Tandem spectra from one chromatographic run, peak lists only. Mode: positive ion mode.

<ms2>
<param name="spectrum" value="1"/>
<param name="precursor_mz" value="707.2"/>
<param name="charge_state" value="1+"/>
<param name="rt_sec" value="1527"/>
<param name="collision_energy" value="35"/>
<mzs>369.0 339.1 207.2 351.0 321.0 544.7</mzs>
<intensities>9999 5082 3174 1390 733 350</intensities>
</ms2>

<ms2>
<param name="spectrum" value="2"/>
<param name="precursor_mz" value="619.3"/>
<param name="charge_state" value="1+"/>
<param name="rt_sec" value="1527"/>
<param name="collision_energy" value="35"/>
<mzs>575.1 601.2 452.2 460.4 287.3 496.1</mzs>
<intensities>9999 8324 4255 502 461 434</intensities>
</ms2>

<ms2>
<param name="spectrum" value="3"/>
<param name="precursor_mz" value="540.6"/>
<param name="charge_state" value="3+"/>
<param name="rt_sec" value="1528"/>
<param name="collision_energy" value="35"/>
<mzs>575.0 486.4 363.5 482.1 522.7 496.5 411.3 293.1 679.7 407.1 735.6 472.8 290.3 172.9 310.1 493.8 319.6 471.8</mzs>
<intensities>9999 6806 6508 6367 5346 3774 3593 3491 3349 2878 2461 2401 2158 1881 1697 1654 1457 1222</intensities>
</ms2>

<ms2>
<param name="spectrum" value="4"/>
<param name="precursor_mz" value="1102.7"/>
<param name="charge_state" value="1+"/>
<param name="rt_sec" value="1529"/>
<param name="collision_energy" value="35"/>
<mzs>665.3 666.3 1084.6 648.4 647.3 1044.5 485.3 1083.7 486.3 892.3 1043.6 971.5 891.3 608.4 607.5 339.3 632.3 989.4</mzs>
<intensities>9999 8051 4213 3132 3098 2561 2312 1693 1670 1615 1406 1146 877 857 754 627 535 501</intensities>
</ms2>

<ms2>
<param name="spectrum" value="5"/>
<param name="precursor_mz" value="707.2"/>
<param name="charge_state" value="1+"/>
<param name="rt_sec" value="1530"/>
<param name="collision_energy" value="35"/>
<mzs>369.1 339.0 207.2 351.1 321.2</mzs>
<intensities>9999 5698 3083 1415 676</intensities>
</ms2>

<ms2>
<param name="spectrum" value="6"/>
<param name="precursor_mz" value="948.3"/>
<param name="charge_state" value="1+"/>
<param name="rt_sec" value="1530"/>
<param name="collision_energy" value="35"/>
<mzs>722.6 739.4 749.4 786.6 883.4 561.8 863.6 911.9 833.1 852.8 915.6 732.1 681.5 609.6 930.4 829.5 704.4 816.4</mzs>
<intensities>9999 5571 5493 4807 3913 3454 3239 3017 2956 2678 2678 2671 2627 2602 2361 2170 2073 2049</intensities>
</ms2>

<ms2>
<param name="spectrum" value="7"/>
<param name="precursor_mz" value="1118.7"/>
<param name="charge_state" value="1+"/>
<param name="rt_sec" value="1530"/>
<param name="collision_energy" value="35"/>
<mzs>1100.6 956.2 535.0 1099.9 1074.8 373.9 936.2 943.0 825.2 683.1 718.2</mzs>
<intensities>9999 7162 4421 4336 3274 2961 2656 2265 2162 2121 1721</intensities>
</ms2>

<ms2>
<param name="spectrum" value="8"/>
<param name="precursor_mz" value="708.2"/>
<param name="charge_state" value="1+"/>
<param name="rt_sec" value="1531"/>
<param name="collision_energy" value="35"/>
<mzs>369.1 370.1 339.0 340.1 207.1 351.1 208.2 352.1 322.2 321.1 341.2 650.1 546.2 589.4 595.4</mzs>
<intensities>9999 7343 5175 5019 3208 1411 1383 1302 888 681 418 405 394 335 329</intensities>
</ms2>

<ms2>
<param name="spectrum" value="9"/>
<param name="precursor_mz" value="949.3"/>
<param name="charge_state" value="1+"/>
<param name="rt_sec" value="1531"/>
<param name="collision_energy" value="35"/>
<mzs>930.8 722.6 739.5 592.4 787.4 749.5 931.7 450.3 809.8 429.6 815.1 561.5 621.7 540.9 836.7 289.4 523.1 807.6</mzs>
<intensities>9999 9774 7861 5712 2463 2341 1712 1548 1503 1371 1284 1277 1224 1086 1044 928 873 785</intensities>
</ms2>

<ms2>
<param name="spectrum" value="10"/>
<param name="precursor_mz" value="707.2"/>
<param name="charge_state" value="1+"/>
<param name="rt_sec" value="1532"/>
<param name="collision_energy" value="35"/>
<mzs>369.0 339.0 207.1 351.1 321.2</mzs>
<intensities>9999 5317 2910 1078 637</intensities>
</ms2>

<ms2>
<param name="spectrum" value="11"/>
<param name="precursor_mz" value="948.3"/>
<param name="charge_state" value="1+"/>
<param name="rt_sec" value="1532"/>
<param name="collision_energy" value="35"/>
<mzs>930.5 768.5 916.5 592.5 722.4 696.9 903.8 429.4 565.0 739.5 749.5 903.1 431.3 929.2 912.0 852.6 370.2 750.6</mzs>
<intensities>9999 7646 6342 6108 5986 5605 5410 5273 5200 5161 4204 3840 3586 3383 3169 2820 2656 2341</intensities>
</ms2>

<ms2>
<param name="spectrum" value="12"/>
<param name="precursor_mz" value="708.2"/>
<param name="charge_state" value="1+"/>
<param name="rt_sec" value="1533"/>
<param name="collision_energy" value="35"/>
<mzs>369.0 370.1 339.1 340.1 207.1 208.2 351.2 321.1 544.8 352.2 333.0 322.1</mzs>
<intensities>9999 9042 7240 5156 3440 2407 1268 950 678 477 419 315</intensities>
</ms2>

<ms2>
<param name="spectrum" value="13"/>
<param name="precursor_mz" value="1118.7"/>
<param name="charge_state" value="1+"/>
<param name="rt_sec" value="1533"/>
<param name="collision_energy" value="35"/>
<mzs>793.0 1100.7 742.4 980.8 1063.5 867.3 580.3 751.4 344.1 545.2 1086.9 611.2 536.2 617.2</mzs>
<intensities>9999 7709 4338 4267 4170 3164 2983 2873 2746 2363 1814 1559 757 680</intensities>
</ms2>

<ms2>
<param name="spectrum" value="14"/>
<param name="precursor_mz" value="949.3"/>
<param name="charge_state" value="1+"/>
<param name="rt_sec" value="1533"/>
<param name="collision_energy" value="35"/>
<mzs>592.4 722.5 786.2 930.8 739.6 512.2 740.5 931.8 745.5 605.5 523.2 625.5 458.2 768.5 486.2 505.6 921.5 417.1</mzs>
<intensities>9999 9931 7182 7162 6093 4001 3784 3337 2629 2324 2258 2235 2074 1722 1642 1384 1362 1277</intensities>
</ms2>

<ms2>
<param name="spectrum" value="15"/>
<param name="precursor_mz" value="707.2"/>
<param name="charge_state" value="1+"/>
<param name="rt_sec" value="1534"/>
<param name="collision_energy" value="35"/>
<mzs>369.1 339.1 207.2 351.1 321.0</mzs>
<intensities>9999 5698 3266 1459 565</intensities>
</ms2>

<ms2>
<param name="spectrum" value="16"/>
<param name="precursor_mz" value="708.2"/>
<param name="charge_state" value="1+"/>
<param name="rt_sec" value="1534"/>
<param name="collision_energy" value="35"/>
<mzs>369.1 339.1 340.2 370.1 207.1 322.1 690.6 208.1 321.0 545.7 225.1 352.4 546.6 351.6</mzs>
<intensities>9999 9042 8471 6928 4641 969 967 951 757 637 529 370 312 309</intensities>
</ms2>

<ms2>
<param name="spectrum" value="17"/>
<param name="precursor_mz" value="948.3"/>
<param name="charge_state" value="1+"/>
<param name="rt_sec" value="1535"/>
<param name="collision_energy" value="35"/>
<mzs>930.1 722.6 926.0 751.5 850.3 927.0 820.7 592.3 859.8 754.3 593.4 786.5 832.6 739.5 369.3 749.1 723.7 819.4</mzs>
<intensities>9999 8529 7348 5205 3230 2663 2453 2361 2090 1897 1892 1859 1452 1269 1236 1215 1085 1012</intensities>
</ms2>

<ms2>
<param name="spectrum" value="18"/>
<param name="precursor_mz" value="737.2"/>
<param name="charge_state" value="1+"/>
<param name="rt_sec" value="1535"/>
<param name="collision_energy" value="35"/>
<mzs>369.1 207.1 351.1</mzs>
<intensities>9999 1263 1238</intensities>
</ms2>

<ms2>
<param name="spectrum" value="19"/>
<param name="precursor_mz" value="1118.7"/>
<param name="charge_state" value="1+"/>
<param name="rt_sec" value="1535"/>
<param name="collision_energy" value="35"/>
<mzs>1084.5 398.3 1091.6 1100.3 920.1 956.6</mzs>
<intensities>9999 4431 4318 3896 3174 2261</intensities>
</ms2>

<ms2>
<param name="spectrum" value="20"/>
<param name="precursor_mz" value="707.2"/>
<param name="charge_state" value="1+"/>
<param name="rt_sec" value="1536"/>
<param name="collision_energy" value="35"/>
<mzs>369.0 339.1 207.2 351.1 321.1</mzs>
<intensities>9999 6152 3237 1123 713</intensities>
</ms2>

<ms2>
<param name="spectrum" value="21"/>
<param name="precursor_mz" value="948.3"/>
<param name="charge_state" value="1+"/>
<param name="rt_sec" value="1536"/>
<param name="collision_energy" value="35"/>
<mzs>907.8 722.6 592.3 875.9 704.5 749.7 930.4 925.5 461.4 561.4 801.2 586.2 891.2 786.2 680.1 929.4 878.1 793.3</mzs>
<intensities>9999 8500 7250 6186 5961 5908 5869 4853 4626 4201 4138 4111 3991 3283 3020 2932 2595 2195</intensities>
</ms2>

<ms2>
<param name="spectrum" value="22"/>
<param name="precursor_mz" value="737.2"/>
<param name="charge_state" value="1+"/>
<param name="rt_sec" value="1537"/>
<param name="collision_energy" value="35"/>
<mzs>369.1 351.0 207.2</mzs>
<intensities>9999 1667 1515</intensities>
</ms2>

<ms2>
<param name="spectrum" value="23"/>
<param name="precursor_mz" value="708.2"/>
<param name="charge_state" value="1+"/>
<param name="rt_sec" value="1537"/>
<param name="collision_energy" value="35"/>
<mzs>370.1 369.0 339.0 340.1 207.1 208.1 352.1 321.7 545.7 351.1 672.2 553.8 247.1 322.4 595.6</mzs>
<intensities>9999 8920 5912 5590 3383 2241 1836 1190 1169 844 565 466 341 325 319</intensities>
</ms2>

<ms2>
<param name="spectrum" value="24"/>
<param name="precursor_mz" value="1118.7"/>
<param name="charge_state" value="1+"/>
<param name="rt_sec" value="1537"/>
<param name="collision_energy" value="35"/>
<mzs>915.2 1100.2 893.2 662.2 986.2 849.8 751.7 680.2 956.2</mzs>
<intensities>9999 6606 6464 6313 5766 3144 1924 1423 893</intensities>
</ms2>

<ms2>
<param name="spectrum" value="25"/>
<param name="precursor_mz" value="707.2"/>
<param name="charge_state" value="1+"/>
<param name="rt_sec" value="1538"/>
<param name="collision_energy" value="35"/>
<mzs>369.0 339.2 207.2 351.1 321.0</mzs>
<intensities>9999 5478 3293 1136 686</intensities>
</ms2>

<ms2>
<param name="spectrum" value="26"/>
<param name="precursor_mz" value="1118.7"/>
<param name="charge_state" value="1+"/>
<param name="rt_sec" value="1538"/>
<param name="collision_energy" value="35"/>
<mzs>683.5 1085.7 423.6 1072.6 473.2 920.5 808.4 1046.7 751.3 1002.1 956.3 651.3</mzs>
<intensities>9999 9320 8349 6176 6015 4072 3845 3598 3029 2868 2029 2025</intensities>
</ms2>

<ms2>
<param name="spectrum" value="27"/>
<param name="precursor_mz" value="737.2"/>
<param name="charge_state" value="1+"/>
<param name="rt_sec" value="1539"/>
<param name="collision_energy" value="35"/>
<mzs>369.1 351.0 207.1</mzs>
<intensities>9999 1355 1031</intensities>
</ms2>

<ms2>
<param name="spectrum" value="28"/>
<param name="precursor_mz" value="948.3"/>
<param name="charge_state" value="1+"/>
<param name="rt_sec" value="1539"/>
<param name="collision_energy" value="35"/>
<mzs>592.5 722.5 739.4 749.4 748.0 903.5 833.9 896.5 930.5 724.5 894.3 654.8 557.1 651.8 354.7 768.3 877.2 849.5</mzs>
<intensities>9999 5478 3569 3479 2939 2890 2453 2290 1970 1878 1689 1622 1548 1488 1459 1442 1421 1368</intensities>
</ms2>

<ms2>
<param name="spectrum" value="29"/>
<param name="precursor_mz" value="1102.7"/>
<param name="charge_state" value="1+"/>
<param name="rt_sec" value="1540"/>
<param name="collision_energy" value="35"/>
<mzs>665.2 666.3 1084.6 647.3 485.4 486.3 648.4 1083.6 1044.4 1043.4 607.3 892.4 971.6 891.4 893.4 504.3 339.2 875.5</mzs>
<intensities>9999 7157 3391 3278 2175 2171 1816 1534 1473 1202 989 907 740 646 523 484 451 429</intensities>
</ms2>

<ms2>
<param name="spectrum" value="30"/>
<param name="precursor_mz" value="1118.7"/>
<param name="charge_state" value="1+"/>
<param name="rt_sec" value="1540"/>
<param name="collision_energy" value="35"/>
<mzs>888.0</mzs>
<intensities>9999</intensities>
</ms2>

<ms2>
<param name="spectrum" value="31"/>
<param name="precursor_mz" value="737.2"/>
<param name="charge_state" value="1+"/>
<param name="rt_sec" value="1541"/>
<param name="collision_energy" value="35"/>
<mzs>369.1 207.2 351.1</mzs>
<intensities>9999 1367 1348</intensities>
</ms2>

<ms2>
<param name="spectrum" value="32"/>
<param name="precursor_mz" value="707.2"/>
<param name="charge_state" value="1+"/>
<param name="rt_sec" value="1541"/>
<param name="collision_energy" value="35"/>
<mzs>369.1 339.1 207.2 351.0 321.1 688.3</mzs>
<intensities>9999 6523 2724 1037 470 321</intensities>
</ms2>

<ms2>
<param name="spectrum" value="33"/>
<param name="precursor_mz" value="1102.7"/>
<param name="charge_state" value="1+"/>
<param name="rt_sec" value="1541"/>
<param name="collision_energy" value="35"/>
<mzs>665.3 666.4 647.3 1084.6 485.3 1083.6 486.4 1043.3 1044.5 648.3 892.4 607.2 339.2 988.4 891.6 971.5 632.5 834.4</mzs>
<intensities>9999 4345 3227 3073 2224 1949 1737 1443 1431 1339 1089 772 670 576 569 563 487 472</intensities>
</ms2>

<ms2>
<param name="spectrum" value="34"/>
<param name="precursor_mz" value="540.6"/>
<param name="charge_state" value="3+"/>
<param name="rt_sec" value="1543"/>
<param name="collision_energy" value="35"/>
<mzs>522.1 404.9 379.5 358.0 736.4 507.6 523.3 351.1 437.4 372.2 453.2 504.2 246.9 439.6 469.1 340.1 472.0 483.0</mzs>
<intensities>9999 9154 7773 7641 5297 4472 4094 3972 3271 2697 2018 1942 1816 1753 1440 1394 1377 1310</intensities>
</ms2>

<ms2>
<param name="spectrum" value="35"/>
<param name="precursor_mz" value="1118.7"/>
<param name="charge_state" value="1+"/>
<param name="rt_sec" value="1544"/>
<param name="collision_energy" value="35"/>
<mzs>1086.6 758.2 760.4 1020.2 955.9 959.3 1008.3 751.1</mzs>
<intensities>9999 5634 4314 3962 3308 2206 1252 1186</intensities>
</ms2>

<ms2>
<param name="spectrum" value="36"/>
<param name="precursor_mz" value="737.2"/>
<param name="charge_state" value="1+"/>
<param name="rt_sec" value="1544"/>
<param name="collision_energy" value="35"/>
<mzs>369.0 351.0 207.1 574.6</mzs>
<intensities>9999 1307 1285 316</intensities>
</ms2>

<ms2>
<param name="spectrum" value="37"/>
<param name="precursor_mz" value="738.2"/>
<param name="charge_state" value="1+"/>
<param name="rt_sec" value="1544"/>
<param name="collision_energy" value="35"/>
<mzs>370.1 369.1 352.1 207.0 208.0 351.3 575.8 404.3 291.2 304.0 224.9 596.5 702.2 715.3 680.6</mzs>
<intensities>9999 9818 1712 1601 944 892 627 502 500 364 335 325 324 314 308</intensities>
</ms2>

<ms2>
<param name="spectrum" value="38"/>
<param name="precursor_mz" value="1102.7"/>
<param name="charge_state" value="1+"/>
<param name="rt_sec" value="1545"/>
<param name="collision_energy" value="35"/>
<mzs>665.3 666.3 1084.7 485.3 647.2 648.3 486.3 1044.5 1083.6 1043.6 339.1 891.3 892.4 971.5 608.3 607.2 1074.6 746.1</mzs>
<intensities>9999 6108 4077 2756 2358 2085 1971 1817 1603 1327 968 933 887 870 862 753 555 554</intensities>
</ms2>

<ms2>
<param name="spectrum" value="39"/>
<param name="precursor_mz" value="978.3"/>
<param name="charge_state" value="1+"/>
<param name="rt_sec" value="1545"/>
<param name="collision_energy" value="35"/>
<mzs>736.8 369.1 957.3 959.3 939.8 808.3 737.5 960.5 900.5 653.5 913.6 879.8 797.5 950.1 571.1 828.8 351.1 353.5</mzs>
<intensities>9999 3796 2093 1149 1111 1016 737 633 621 598 568 528 465 404 402 358 329 311</intensities>
</ms2>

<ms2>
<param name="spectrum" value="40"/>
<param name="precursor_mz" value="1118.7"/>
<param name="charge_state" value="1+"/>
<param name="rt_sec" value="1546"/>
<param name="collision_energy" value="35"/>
<mzs>1100.4 646.5 824.5 772.4 1101.4 1070.2</mzs>
<intensities>9999 7089 3271 2224 1889 1659</intensities>
</ms2>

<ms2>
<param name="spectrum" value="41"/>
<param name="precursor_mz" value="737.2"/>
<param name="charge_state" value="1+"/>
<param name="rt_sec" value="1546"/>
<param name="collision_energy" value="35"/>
<mzs>369.0 351.1 207.1</mzs>
<intensities>9999 1557 1034</intensities>
</ms2>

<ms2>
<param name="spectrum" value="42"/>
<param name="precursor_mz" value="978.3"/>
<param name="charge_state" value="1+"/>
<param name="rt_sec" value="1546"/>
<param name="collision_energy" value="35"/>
<mzs>736.8 369.1 959.4 913.3 737.7 669.2 421.3 351.2 601.5 960.3</mzs>
<intensities>9999 5463 1750 999 857 682 442 419 398 347</intensities>
</ms2>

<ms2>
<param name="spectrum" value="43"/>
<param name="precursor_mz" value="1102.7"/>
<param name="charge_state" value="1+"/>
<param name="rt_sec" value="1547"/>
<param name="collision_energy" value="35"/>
<mzs>665.2 666.4 1084.7 1083.7 485.2 647.3 486.2 648.3 1043.3 607.2 1044.4 892.3 891.5 971.4 339.1 504.1 608.3 988.6</mzs>
<intensities>9999 4643 3327 2629 2541 2531 1870 1522 1290 1095 1048 907 793 755 554 534 525 515</intensities>
</ms2>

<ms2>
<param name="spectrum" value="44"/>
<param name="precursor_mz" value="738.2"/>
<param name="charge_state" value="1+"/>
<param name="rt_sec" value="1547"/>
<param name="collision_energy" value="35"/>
<mzs>369.1 370.1 681.3 208.1 352.1 351.0 684.3 575.5 667.0 207.2</mzs>
<intensities>9999 8412 2457 1633 1365 958 729 460 348 340</intensities>
</ms2>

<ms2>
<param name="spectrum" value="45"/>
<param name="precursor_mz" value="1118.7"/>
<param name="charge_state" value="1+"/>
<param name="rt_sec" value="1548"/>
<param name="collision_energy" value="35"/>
<mzs>1100.3 646.6 333.3 714.6 483.3 334.2 881.4</mzs>
<intensities>9999 8212 5883 2800 2145 1990 1833</intensities>
</ms2>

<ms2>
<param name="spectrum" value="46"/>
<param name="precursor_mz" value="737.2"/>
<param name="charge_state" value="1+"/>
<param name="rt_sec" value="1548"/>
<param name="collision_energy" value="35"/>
<mzs>369.0 207.1 351.1</mzs>
<intensities>9999 1703 1374</intensities>
</ms2>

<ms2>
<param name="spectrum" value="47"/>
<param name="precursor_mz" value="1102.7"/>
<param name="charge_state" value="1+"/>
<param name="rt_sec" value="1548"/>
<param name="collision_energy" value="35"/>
<mzs>666.3 665.2 1084.7 648.4 1044.4 485.3 647.3 486.2 1083.7 893.5 971.5 892.4 607.3 608.3 487.3 1043.5 392.3 988.8</mzs>
<intensities>9999 9608 5209 2849 2700 2251 2149 2109 1661 1456 1337 1312 954 937 895 792 669 668</intensities>
</ms2>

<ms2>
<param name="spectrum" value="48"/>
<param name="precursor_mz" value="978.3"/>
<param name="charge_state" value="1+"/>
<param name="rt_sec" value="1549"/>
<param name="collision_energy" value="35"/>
<mzs>736.8 369.1 942.6 923.5 960.2 889.4 686.5 878.7 562.2 816.8 765.4 648.4 749.7 436.5 351.0 816.0 351.6 762.3</mzs>
<intensities>9999 4816 2008 1677 1022 843 757 664 611 585 583 572 534 507 493 469 431 428</intensities>
</ms2>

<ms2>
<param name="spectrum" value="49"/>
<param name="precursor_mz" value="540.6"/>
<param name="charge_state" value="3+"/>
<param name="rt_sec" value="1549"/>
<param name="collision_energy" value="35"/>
<mzs>522.1 606.3 455.2 497.2 376.4 432.0 439.1 736.3 341.8 523.4 499.2 351.4 467.2 402.3 510.1 461.2 330.5 370.1</mzs>
<intensities>9999 9037 8446 6860 5126 3864 2822 2788 2671 2507 2440 2182 2033 1749 1639 1606 1333 1218</intensities>
</ms2>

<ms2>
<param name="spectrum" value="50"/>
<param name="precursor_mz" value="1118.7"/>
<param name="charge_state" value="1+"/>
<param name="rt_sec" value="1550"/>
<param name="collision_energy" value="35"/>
<mzs>1098.3 794.5 938.5 1074.8 608.2 993.1 894.2 1100.3 590.8 920.5</mzs>
<intensities>9999 4660 3945 2883 1876 1795 1704 1224 1152 676</intensities>
</ms2>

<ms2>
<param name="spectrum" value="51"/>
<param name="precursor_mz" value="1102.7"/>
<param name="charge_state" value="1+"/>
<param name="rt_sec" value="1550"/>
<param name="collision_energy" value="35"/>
<mzs>666.4 665.2 1084.6 647.3 486.2 485.3 648.3 1044.5 1083.7 1043.5 892.4 607.3 339.3 893.5 504.2 608.4 891.4 1074.4</mzs>
<intensities>9999 9511 5351 3322 3198 2978 2651 2629 1902 1334 1125 1095 1075 889 872 831 812 742</intensities>
</ms2>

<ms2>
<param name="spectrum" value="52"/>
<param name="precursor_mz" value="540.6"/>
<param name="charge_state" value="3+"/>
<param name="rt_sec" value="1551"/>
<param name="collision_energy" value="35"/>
<mzs>509.6 523.3 522.5 500.6 310.0 245.3 384.1 423.3 261.0 439.5 493.9 379.2 497.3 450.3 808.6 327.1 347.3 455.1</mzs>
<intensities>9999 6650 6279 3967 2164 2066 1827 1824 1660 1653 1625 1500 1466 1383 1109 940 885 845</intensities>
</ms2>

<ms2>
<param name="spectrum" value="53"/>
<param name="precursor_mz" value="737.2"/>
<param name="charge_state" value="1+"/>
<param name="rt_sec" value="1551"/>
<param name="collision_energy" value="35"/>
<mzs>369.1 207.2 350.9 680.0 693.3 315.2 719.2</mzs>
<intensities>9999 1410 1135 430 395 312 307</intensities>
</ms2>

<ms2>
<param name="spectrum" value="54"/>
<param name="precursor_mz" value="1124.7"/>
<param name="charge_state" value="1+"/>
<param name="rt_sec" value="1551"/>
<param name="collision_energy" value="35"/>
<mzs>1065.6 1066.6 1105.7 1106.7 994.6 995.6 1038.6 1096.6 1037.6 1095.6 863.5</mzs>
<intensities>9999 9066 2281 2201 779 705 375 375 340 334 312</intensities>
</ms2>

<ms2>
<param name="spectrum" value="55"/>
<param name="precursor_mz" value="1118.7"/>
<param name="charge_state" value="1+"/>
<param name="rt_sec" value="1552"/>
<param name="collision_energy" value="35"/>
<mzs>647.6 908.3 845.3 809.3 657.1 627.4 1036.4 737.0 442.2 951.0 799.1 1053.1 794.3</mzs>
<intensities>9999 8163 7358 6943 5859 5766 4982 3313 3271 3188 2337 1748 1262</intensities>
</ms2>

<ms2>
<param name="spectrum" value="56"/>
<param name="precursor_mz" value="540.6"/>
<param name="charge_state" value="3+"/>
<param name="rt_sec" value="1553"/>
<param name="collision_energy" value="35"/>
<mzs>455.3 509.6 494.4 279.3 379.3 680.1 496.1 309.9 273.1 297.0 337.7 399.4 425.4 323.5 528.7 522.5 510.6 327.2</mzs>
<intensities>9999 9467 5380 4257 3427 2688 2556 2355 2193 2145 1595 1484 1376 1332 1327 1239 1119 1111</intensities>
</ms2>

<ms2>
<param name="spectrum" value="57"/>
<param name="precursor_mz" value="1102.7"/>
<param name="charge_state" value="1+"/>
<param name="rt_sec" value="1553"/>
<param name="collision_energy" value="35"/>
<mzs>665.3 666.2 647.4 1084.7 1083.6 486.3 648.5 485.3 1043.4 892.5 1044.6 607.3 339.2 608.3 504.2 891.5 970.5 598.3</mzs>
<intensities>9999 6342 3274 3176 2488 2151 2018 1830 1384 1352 1145 1142 857 712 652 565 467 455</intensities>
</ms2>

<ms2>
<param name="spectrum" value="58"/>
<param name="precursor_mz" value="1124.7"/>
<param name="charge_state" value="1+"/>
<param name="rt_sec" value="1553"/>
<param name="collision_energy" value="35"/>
<mzs>1066.6 1065.6 1105.7 1106.6 994.6 995.6 1096.7 1037.6 1038.7 1095.6</mzs>
<intensities>9999 9921 2558 2300 776 740 388 364 355 327</intensities>
</ms2>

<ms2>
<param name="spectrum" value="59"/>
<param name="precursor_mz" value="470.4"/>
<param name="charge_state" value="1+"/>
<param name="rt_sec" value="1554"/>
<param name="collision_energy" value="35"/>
<mzs>461.1 447.6 452.3 373.1 408.4 461.8 448.7 426.3 295.4 418.1 429.5 415.1 424.2 389.1 446.6 454.2 284.4 428.9</mzs>
<intensities>9999 9023 8827 6181 5346 5292 4702 4338 4221 3410 2973 2583 2529 2353 2058 1959 1953 1780</intensities>
</ms2>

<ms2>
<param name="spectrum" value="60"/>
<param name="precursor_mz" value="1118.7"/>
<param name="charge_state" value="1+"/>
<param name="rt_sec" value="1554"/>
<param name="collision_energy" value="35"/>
<mzs>420.5 952.6 1045.1 1092.0 1082.3 502.4 764.2 996.2 1083.4 349.5 663.4 956.5 667.5</mzs>
<intensities>9999 5820 5507 5053 3999 3886 3430 2746 1736 1483 1410 1079 973</intensities>
</ms2>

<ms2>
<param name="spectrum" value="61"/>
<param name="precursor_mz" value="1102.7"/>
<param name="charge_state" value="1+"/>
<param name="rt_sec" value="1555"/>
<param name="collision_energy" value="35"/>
<mzs>665.2 666.4 1084.6 647.3 485.3 486.3 648.3 1044.4 1083.6 1043.4 339.2 892.4 891.6 607.2 893.3 971.7 598.2 608.4</mzs>
<intensities>9999 6176 4067 2394 2365 2104 1824 1692 1579 1297 1074 714 693 641 626 510 485 476</intensities>
</ms2>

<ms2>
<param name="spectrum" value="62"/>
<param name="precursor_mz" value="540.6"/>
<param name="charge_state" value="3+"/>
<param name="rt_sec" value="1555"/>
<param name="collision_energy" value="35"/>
<mzs>310.1 404.7 481.5 523.3 340.0 313.9 364.3 361.3 453.3 287.0 524.3 455.2 522.4 994.4 568.3 498.8 336.3 405.5</mzs>
<intensities>9999 9564 7392 7328 6694 6069 4502 3825 3476 3222 2397 2347 2295 2077 2032 1942 1763 1472</intensities>
</ms2>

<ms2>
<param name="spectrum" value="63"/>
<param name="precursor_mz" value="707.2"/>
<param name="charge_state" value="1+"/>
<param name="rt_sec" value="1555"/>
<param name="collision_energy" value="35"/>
<mzs>369.1 339.1 207.1 351.2 688.6 545.1 261.2 350.5</mzs>
<intensities>9999 7738 3359 1165 429 424 317 308</intensities>
</ms2>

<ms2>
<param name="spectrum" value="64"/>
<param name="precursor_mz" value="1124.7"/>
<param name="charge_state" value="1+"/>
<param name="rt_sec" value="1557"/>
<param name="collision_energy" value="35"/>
<mzs>1065.7 1066.6 1105.7 1106.6 994.6 995.6 1038.7 1095.6 1037.6 1096.6</mzs>
<intensities>9999 8998 2445 2091 749 608 393 372 363 312</intensities>
</ms2>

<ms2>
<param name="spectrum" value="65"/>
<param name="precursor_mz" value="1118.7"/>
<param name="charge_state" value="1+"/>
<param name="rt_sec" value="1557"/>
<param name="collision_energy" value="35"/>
<mzs>1070.2 955.5 723.3 583.6 773.4 956.5 880.1 490.3 895.4 988.1</mzs>
<intensities>9999 8954 8842 8207 6806 6523 4694 3969 3415 2203</intensities>
</ms2>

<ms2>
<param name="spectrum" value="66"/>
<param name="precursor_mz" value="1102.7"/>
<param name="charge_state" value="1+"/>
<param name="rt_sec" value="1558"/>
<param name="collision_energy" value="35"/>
<mzs>665.3 666.4 647.3 1084.7 648.3 1083.8 485.3 486.3 1044.5 1043.4 892.5 891.7 607.3 487.2 339.2 971.4 608.2 893.3</mzs>
<intensities>9999 4433 2546 2524 2396 2153 2124 1522 1268 1236 945 834 795 555 493 484 477 468</intensities>
</ms2>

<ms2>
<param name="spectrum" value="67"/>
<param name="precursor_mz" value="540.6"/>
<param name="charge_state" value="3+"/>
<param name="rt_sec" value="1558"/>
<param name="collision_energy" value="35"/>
<mzs>736.3 486.7 421.8 360.3 522.5 439.5 479.3 284.3 384.3 293.1 410.0 627.4 425.3 474.7 498.9 512.4 496.2 379.6</mzs>
<intensities>9999 2607 2282 1312 1288 1254 1167 1150 1141 1005 956 914 844 823 778 752 656 495</intensities>
</ms2>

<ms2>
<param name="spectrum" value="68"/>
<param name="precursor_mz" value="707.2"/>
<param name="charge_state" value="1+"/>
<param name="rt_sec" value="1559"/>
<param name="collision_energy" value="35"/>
<mzs>369.0 339.1 207.2 689.4 688.4 351.1 321.2 545.1 559.4 501.2 499.7 591.5 291.3 285.2</mzs>
<intensities>9999 7529 3071 1286 1012 998 932 513 489 466 334 330 318 306</intensities>
</ms2>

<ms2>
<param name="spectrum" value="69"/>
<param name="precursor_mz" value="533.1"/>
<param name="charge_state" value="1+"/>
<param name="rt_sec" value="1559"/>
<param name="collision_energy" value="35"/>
<mzs>403.9 339.1</mzs>
<intensities>9999 2961</intensities>
</ms2>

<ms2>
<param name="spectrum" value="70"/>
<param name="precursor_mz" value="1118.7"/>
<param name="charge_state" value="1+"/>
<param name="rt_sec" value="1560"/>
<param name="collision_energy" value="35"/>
<mzs>629.6 956.4 911.7 1091.7 510.3 826.4 788.0 746.4</mzs>
<intensities>9999 3901 2820 2705 1858 1564 1505 1451</intensities>
</ms2>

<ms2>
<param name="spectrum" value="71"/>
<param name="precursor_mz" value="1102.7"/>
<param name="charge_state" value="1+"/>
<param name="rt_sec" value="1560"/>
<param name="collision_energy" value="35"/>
<mzs>665.3 666.3 647.3 1084.7 485.3 1083.7 486.3 648.4 1043.5 1044.5 892.4 607.2 971.4 339.2 608.4 891.4 504.3 970.3</mzs>
<intensities>9999 4677 3366 2717 2215 2181 1711 1432 1114 1092 1006 889 723 622 538 527 508 365</intensities>
</ms2>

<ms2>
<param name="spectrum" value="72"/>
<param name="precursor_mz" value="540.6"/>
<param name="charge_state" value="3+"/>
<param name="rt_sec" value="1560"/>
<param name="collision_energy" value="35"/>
<mzs>736.5 482.9 491.6 737.1 523.1 525.6 283.1 522.4 471.0 340.3 431.1 626.0 296.0 513.3 493.7 795.4 365.3 429.2</mzs>
<intensities>9999 3938 2885 2778 2561 2040 1793 1730 1526 1361 1310 1293 1263 1167 1092 1067 1039 1039</intensities>
</ms2>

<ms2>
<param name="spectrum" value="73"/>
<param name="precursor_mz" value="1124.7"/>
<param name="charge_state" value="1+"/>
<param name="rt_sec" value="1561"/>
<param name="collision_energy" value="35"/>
<mzs>1065.7 1066.6 1105.7 1106.7 994.6 995.7 1095.7 1037.7</mzs>
<intensities>9999 8256 2595 1998 781 535 449 329</intensities>
</ms2>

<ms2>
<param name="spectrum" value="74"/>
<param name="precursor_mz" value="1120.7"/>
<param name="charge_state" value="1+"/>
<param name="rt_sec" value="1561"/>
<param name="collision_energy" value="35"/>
<mzs>877.9 1001.6 990.1 666.2 1093.1 1062.5 980.1 1007.3 775.6 1055.2 890.0 948.8 845.7 784.1 930.9 765.6 738.5 1093.8</mzs>
<intensities>9999 5771 5082 4113 3567 3261 3134 3073 2590 2561 2325 2203 2138 2118 1904 1798 1693 1618</intensities>
</ms2>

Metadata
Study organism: Brassica oleracea var. capitata
Mass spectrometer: LTQ-FT (Thermo Fisher Scientific)
This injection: organism: Brassica oleracea var. capitata; treatment: 0t compost; tissue: leaf; cultivar: YR Seisyun
Data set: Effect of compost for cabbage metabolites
